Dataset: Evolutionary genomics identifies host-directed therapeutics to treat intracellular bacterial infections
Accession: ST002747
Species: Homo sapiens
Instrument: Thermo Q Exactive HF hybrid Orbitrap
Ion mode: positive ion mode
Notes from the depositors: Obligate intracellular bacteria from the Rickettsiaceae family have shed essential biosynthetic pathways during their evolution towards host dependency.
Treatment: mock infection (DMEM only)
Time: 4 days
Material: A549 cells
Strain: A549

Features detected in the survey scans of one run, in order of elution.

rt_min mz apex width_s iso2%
1.59 448.290 1.6e6 3 9
1.60 403.232 2.0e6 3 4
1.60 542.426 1.6e6 3 7
1.61 556.303 2.5e6 3 7
1.61 498.400 1.3e6 3 -
1.62 624.388 1.0e6 4 11
1.64 400.342 1.1e7 3 3
1.64 551.381 8.2e6 3 6
1.64 300.289 1.7e6 3 -
1.65 528.393 5.7e6 3 -
1.65 544.337 2.8e6 4 -
1.68 574.350 6.2e6 3 6
1.68 601.335 2.2e6 4 9
1.68 583.324 1.5e6 4 8
1.68 487.352 4.7e6 3 5
1.68 527.341 3.5e6 4 -
1.68 623.317 8.1e5 4 10
1.70 492.324 1.2e6 3 9
1.70 576.417 9.1e5 4 7
1.71 480.310 5.1e6 4 -
1.71 526.314 2.4e6 5 5
1.71 562.402 1.2e6 4 -
1.71 502.291 9.3e5 5 -
1.71 548.371 1.9e6 3 -
1.71 502.326 1.6e6 3 -
1.74 532.303 9.8e6 3 6
1.74 554.285 1.4e6 3 5
1.74 510.355 7.9e5 5 -
1.75 284.331 2.4e6 3 -
1.76 572.332 2.9e6 4 4
1.77 504.342 6.7e6 3 6
1.77 600.366 1.1e6 3 -
1.78 460.280 3.9e6 3 5
1.80 426.358 3.5e6 5 4
1.81 508.303 9.8e6 4 5
1.81 268.300 3.4e6 3 -
1.81 530.285 1.5e6 3 -
1.81 538.350 1.0e6 3 -
1.83 440.314 3.1e6 3 5
1.83 402.358 1.4e6 3 -
1.84 558.319 1.3e6 3 -
1.86 284.295 2.5e6 3 -
1.86 608.392 1.6e6 5 8
1.86 548.371 1.0e6 7 7
1.87 506.361 4.3e6 4 -
1.87 510.356 1.1e6 3 6
1.90 372.347 1.0e6 3 -
1.93 429.261 2.9e6 3 4
1.93 407.279 1.1e6 3 -
1.93 452.337 1.1e6 3 5
1.93 530.359 9.1e5 3 -
1.94 464.314 4.9e6 5 4
1.94 576.366 2.3e6 3 9
1.94 251.047 8.9e5 3 -
1.95 314.305 3.3e6 3 2
1.96 556.442 8.0e5 3 8
1.98 512.416 1.1e6 3 -
1.98 468.390 1.4e6 3 -
1.99 424.363 1.5e6 3 6
2.00 485.290 8.0e6 3 7
2.00 586.410 6.4e6 3 10
2.00 516.332 4.9e6 3 8
2.00 523.246 2.6e6 3 9
2.00 529.327 2.4e6 3 -
2.00 263.158 1.2e6 3 8
2.00 380.337 9.6e5 3 -
2.00 507.272 1.1e7 3 7
2.00 543.343 6.3e6 3 5
2.00 572.395 2.9e6 3 10
2.00 558.379 2.0e6 3 8
2.00 494.361 7.9e5 5 -
2.01 376.319 2.6e6 3 5
2.01 336.326 2.0e6 3 -
2.01 350.326 1.0e6 14 -
2.02 503.342 2.3e6 3 3
2.05 666.434 1.2e6 3 9
2.12 524.372 1.6e6 3 5
2.12 374.303 2.7e6 4 3
2.13 352.321 3.8e6 4 3
2.13 410.374 1.1e6 4 -
2.13 439.426 1.1e6 4 -
2.13 453.442 8.9e5 4 5
2.13 494.361 8.7e5 4 -
2.19 436.355 3.8e6 4 4
2.26 550.387 1.0e6 5 7
2.29 438.379 8.5e5 16 -
2.30 546.353 6.5e6 3 6
2.30 360.362 4.7e6 3 4
2.37 504.306 3.9e6 4 5
2.37 526.288 2.2e6 4 6
2.39 560.335 1.3e6 3 8
2.40 358.368 8.1e6 3 3
2.42 326.305 9.1e5 4 -
2.42 425.287 1.5e6 2 -
2.43 420.332 4.3e6 3 3
2.45 555.373 1.5e6 3 6
2.45 550.387 4.6e6 4 7
2.45 650.439 4.2e6 5 11
2.45 428.373 1.2e6 3 -
2.45 672.421 9.5e5 3 12
2.47 369.384 9.1e5 3 -
2.50 314.342 2.5e6 4 3
2.59 676.455 7.9e5 9 11
2.60 530.358 1.1e6 4 5
2.61 270.315 1.0e6 3 -
2.62 430.275 3.2e6 3 -
2.62 470.215 1.5e6 3 40
2.63 654.332 4.4e6 3 8
2.63 724.411 2.1e6 3 10
2.63 738.426 1.8e6 3 10
2.63 637.306 1.5e6 3 6
2.63 682.364 1.4e6 3 8
2.68 430.389 1.3e6 3 5
2.68 532.374 1.2e6 3 5
2.70 488.311 3.0e6 4 5
2.71 510.294 1.7e6 4 4
2.73 376.319 3.1e6 6 3
2.73 354.337 2.8e6 6 2
2.73 412.390 1.7e6 6 4
2.73 336.326 1.7e6 4 -
2.73 399.394 1.0e6 6 -
2.73 441.441 1.0e6 6 5
2.73 760.578 1.0e6 3 11
2.73 455.457 9.0e5 6 5
2.74 716.552 1.3e6 3 10
2.75 400.379 8.1e5 3 -
2.77 672.526 1.9e6 3 9
2.78 468.346 1.1e6 3 5
2.79 628.500 2.4e6 3 8
2.80 584.473 3.3e6 3 7
2.80 328.321 1.3e6 3 3
2.80 743.561 1.1e6 3 12
2.83 342.337 6.7e6 3 3
2.83 540.447 3.9e6 3 6
2.85 496.421 4.4e6 3 5
2.87 452.395 3.6e6 3 4
2.87 445.368 8.3e5 2 6
2.88 531.373 1.1e6 3 6
2.88 485.360 9.3e5 2 8
2.88 408.368 2.1e6 3 4
2.96 554.176 8.0e5 2 32
2.96 473.431 1.1e7 3 5
2.96 487.447 9.9e6 3 6
2.96 444.379 7.3e6 3 3
2.96 430.364 4.4e6 3 5
2.96 459.415 3.5e6 3 5
2.96 226.180 2.7e6 3 -
2.96 250.178 2.2e6 3 -
2.96 424.282 2.1e6 3 7
2.96 445.400 1.8e6 3 -
2.96 271.227 1.3e6 3 -
2.96 227.212 1.2e6 3 -
2.96 244.191 1.1e6 3 -
2.97 417.368 5.4e6 3 3
2.97 557.388 1.1e6 3 -
2.99 413.324 1.0e7 3 4
2.99 391.342 1.2e6 3 -
2.99 408.368 1.1e6 4 -
3.04 518.369 1.2e6 3 6
3.04 818.620 8.7e5 3 15
3.04 523.324 8.3e5 2 -
3.04 559.396 8.0e5 3 -
3.06 774.594 1.2e6 3 12
3.07 730.568 1.9e6 2 9
3.09 228.196 1.1e7 2 1
3.09 487.447 1.0e7 2 5
3.09 473.431 1.0e7 2 5
3.09 444.380 7.0e6 3 4
3.09 244.191 4.8e6 2 -
3.09 417.369 3.5e6 2 4
3.09 459.416 3.5e6 2 5
3.09 430.364 3.3e6 3 -
3.09 686.541 2.6e6 2 10
3.09 250.178 2.1e6 2 -
3.09 445.400 1.6e6 2 -
3.09 464.387 1.6e6 3 5
3.09 287.222 9.2e5 2 -
3.09 793.628 9.2e5 2 11
3.10 439.339 3.0e6 3 -
3.10 226.180 2.0e6 2 -
3.10 424.282 1.6e6 3 6
3.10 271.227 1.4e6 2 -
3.10 266.173 9.1e5 2 -
3.10 642.515 3.3e6 2 8
3.12 598.489 4.0e6 2 8
3.14 554.463 4.4e6 3 7
3.15 510.437 4.9e6 2 5
3.15 552.403 4.7e6 3 6
3.15 578.418 3.1e6 5 -
3.15 678.471 2.2e6 2 10
3.15 552.310 1.9e6 4 7
3.15 511.283 1.2e6 4 -
3.15 490.402 1.1e6 3 -
3.16 655.544 1.0e6 4 11
3.17 369.352 6.6e6 2 4
3.17 466.410 3.7e6 2 5
3.17 579.423 1.3e6 4 -
3.19 422.384 1.9e6 3 5
3.20 604.434 1.1e6 3 10
3.22 340.394 1.4e6 3 -
3.23 284.295 1.1e6 3 -
3.25 300.145 9.1e5 4 -
3.25 236.168 9.1e5 4 -
3.25 363.178 8.3e5 3 -
3.25 606.413 9.1e5 2 -
3.28 536.372 1.2e6 4 6
3.29 604.434 1.1e6 3 -
3.30 548.427 9.4e5 3 -
3.31 536.408 6.2e6 3 -
3.32 558.389 1.6e6 2 -
3.33 489.313 1.6e6 2 -
3.33 590.433 1.5e6 2 10
3.33 506.340 8.3e5 2 -
3.34 720.554 7.7e6 2 11
3.34 742.536 3.6e6 2 11
3.34 576.418 2.3e6 2 8
3.34 560.405 1.6e6 2 19
3.34 718.538 1.4e6 3 -
3.34 770.570 1.2e6 2 -
3.34 740.520 8.9e5 2 -
3.35 538.423 5.2e6 3 4
3.35 770.531 9.9e5 2 -
3.36 748.549 4.4e6 3 14
3.37 577.447 1.1e6 3 -
3.38 628.195 1.1e6 3 40
3.39 516.343 2.9e6 3 5
3.39 356.352 2.9e6 3 -
3.39 538.325 1.5e6 3 5
3.41 367.336 1.8e6 3 -
3.43 606.468 1.2e6 3 -
3.46 401.341 9.0e5 3 -
3.47 782.569 1.1e6 5 -
3.47 681.495 7.9e5 3 -
3.49 659.481 8.8e5 3 -
3.50 732.554 2.6e6 7 -
3.50 784.584 2.4e6 3 17
3.50 637.468 1.3e6 3 -
3.51 734.569 1.0e7 3 13
3.51 449.337 2.0e6 3 -
3.51 615.455 1.9e6 2 -
3.51 635.489 1.5e6 3 -
3.51 756.551 9.6e5 3 -
3.52 464.373 1.0e7 3 4
3.52 429.240 9.2e6 2 4
3.52 422.326 5.3e6 3 4
3.52 450.357 4.9e6 2 6
3.52 279.159 3.0e6 2 -
3.52 441.355 2.8e6 3 9
3.52 798.589 1.8e6 2 -
3.52 435.322 1.6e6 3 -
3.52 301.794 1.3e6 3 -
3.52 409.451 1.0e6 2 -
3.52 261.148 9.6e5 3 -
3.52 778.523 8.1e5 5 -
3.52 454.293 3.9e6 3 -
3.52 593.442 1.6e6 3 -
3.54 571.429 1.5e6 3 -
3.55 549.416 1.5e6 3 -
3.55 371.316 1.1e6 3 -
3.55 740.522 8.4e5 3 14
3.57 664.510 1.0e6 3 -
3.57 527.403 9.5e5 3 -
3.61 749.552 1.5e6 6 -
3.62 632.465 1.6e6 3 10
3.63 580.434 1.3e6 3 8
3.65 368.425 6.7e6 3 4
3.66 606.449 6.2e6 4 8
3.66 748.549 3.3e6 6 -
3.66 748.585 2.4e6 4 12
3.69 784.513 1.1e6 3 -
3.70 538.387 1.5e6 3 7
3.71 760.585 2.5e6 6 10
3.72 632.465 8.2e6 3 8
3.72 647.512 7.8e6 3 8
3.72 889.499 5.8e6 3 18
3.72 385.273 5.7e6 4 4
3.72 564.402 3.1e6 4 7
3.72 867.517 2.6e6 3 18
3.72 683.313 1.5e6 3 -
3.72 911.481 1.4e6 4 16
3.72 954.622 8.5e5 3 -
3.73 774.564 2.5e6 3 -
3.73 968.638 9.6e5 3 20
3.75 722.532 1.9e6 3 17
3.77 810.528 7.8e6 6 14
3.77 815.483 2.2e6 6 16
3.77 793.502 1.1e6 6 -
3.77 702.213 9.5e5 3 47
3.77 837.465 7.9e5 6 -
3.78 734.569 3.8e6 3 -
3.78 786.600 2.9e6 3 15
3.79 338.341 1.0e7 3 3
3.79 675.676 5.1e6 2 11
3.79 736.585 4.5e6 3 12
3.79 536.444 2.6e6 3 7
3.79 360.323 2.2e6 2 -
3.79 750.562 1.5e6 7 22
3.79 772.548 1.3e6 7 -
3.79 236.168 1.0e6 5 -
3.79 758.568 2.5e6 3 -
3.79 775.568 1.3e6 3 -
3.79 800.580 1.1e6 3 -
3.79 700.491 1.1e6 10 -
3.79 746.533 8.9e5 3 -
3.80 760.585 1.1e7 3 -
3.80 564.439 2.5e6 3 -
3.80 695.510 2.5e6 3 9
3.80 311.258 1.3e6 6 -
3.81 782.567 2.2e6 3 -
3.81 419.315 1.3e6 16 -
3.81 810.596 9.6e5 7 -
3.82 650.476 5.0e6 3 10
3.82 762.564 9.3e5 4 12
3.82 441.297 9.0e5 13 -
3.82 672.458 8.2e5 3 -
3.84 748.549 3.9e6 8 -
3.85 784.583 2.0e6 6 -
3.85 886.559 1.4e6 3 17
3.85 736.513 1.5e6 6 -
3.85 722.534 9.4e5 3 -
3.86 776.579 6.1e6 5 12
3.87 566.454 9.8e6 3 6
3.87 860.543 2.4e6 3 -
3.88 836.543 9.8e6 4 17
3.88 841.499 2.3e6 4 17
3.88 862.557 1.4e6 3 23
3.88 337.273 1.2e6 6 -
3.88 819.517 1.2e6 4 15
3.88 863.481 7.9e5 5 -
3.89 592.470 9.1e5 4 -
3.89 436.415 8.6e5 3 -
3.90 749.552 1.7e6 8 -
3.90 806.554 1.7e6 4 15
3.90 620.465 8.5e5 3 9
3.91 522.392 2.3e6 4 -
3.91 698.473 1.1e6 7 -
3.93 384.383 3.1e6 3 4
3.93 767.483 8.8e5 7 18
3.96 547.472 9.9e5 5 -
3.97 762.600 5.1e6 4 15
3.97 750.564 2.8e6 3 10
3.97 824.530 2.3e6 4 14
3.98 886.559 9.6e6 3 17
3.98 661.528 8.9e6 3 9
3.98 762.529 2.4e6 8 -
3.98 891.514 2.0e6 3 17
3.98 385.273 1.4e6 4 -
3.98 387.289 9.3e5 4 -
3.98 869.531 8.2e5 3 17
3.99 786.600 2.1e6 4 -
3.99 699.543 1.1e6 5 -
4.00 802.595 2.8e6 5 -
4.00 784.548 1.1e6 4 -
4.01 862.559 4.2e6 3 19
4.01 804.608 9.7e5 5 12
4.01 874.546 1.1e6 8 -
4.01 867.514 8.5e5 4 -
4.02 934.640 1.3e6 3 25
4.02 436.415 1.3e6 3 -
4.02 774.280 1.1e6 4 -
4.03 536.504 9.4e5 5 -
4.04 726.507 1.8e6 22 -
4.04 798.562 5.1e6 3 -
4.04 788.615 3.8e6 4 15
4.04 750.563 1.9e6 4 15
4.05 724.489 3.0e6 8 -
4.05 788.544 2.1e6 13 -
4.06 719.569 1.6e6 6 -
4.06 772.550 1.1e6 4 -
4.07 698.473 9.0e5 4 -
4.07 780.539 1.5e6 4 -
4.07 664.491 1.1e6 3 -
4.08 774.564 4.5e6 6 -
4.08 687.543 2.5e6 4 10
4.09 691.539 1.1e6 4 11
4.10 636.496 1.2e6 4 -
4.10 736.512 8.4e5 3 -
4.11 812.543 8.5e6 4 -
4.11 817.498 1.7e6 3 -
4.11 888.574 1.4e6 3 21
4.11 795.516 1.4e6 4 -
4.11 313.273 1.1e6 7 -
4.11 708.553 8.0e5 3 -
4.13 752.522 7.0e6 7 -
4.13 711.344 2.0e6 4 -
4.13 760.555 1.4e6 8 -
4.14 1378.781 2.4e6 4 36
4.15 538.483 2.1e6 4 -
4.15 512.467 1.5e6 4 -
4.15 1356.799 4.1e6 4 31
4.15 1373.826 3.1e6 4 38
4.15 392.228 1.6e6 94 -
4.15 734.532 8.1e5 4 -
4.16 580.470 3.9e6 3 8
4.16 732.481 1.5e6 11 12
4.17 738.529 2.7e6 4 -
4.17 762.600 2.3e6 4 -
4.17 721.500 1.4e6 4 23
4.17 812.614 1.3e6 5 -
4.17 656.462 8.8e5 3 -
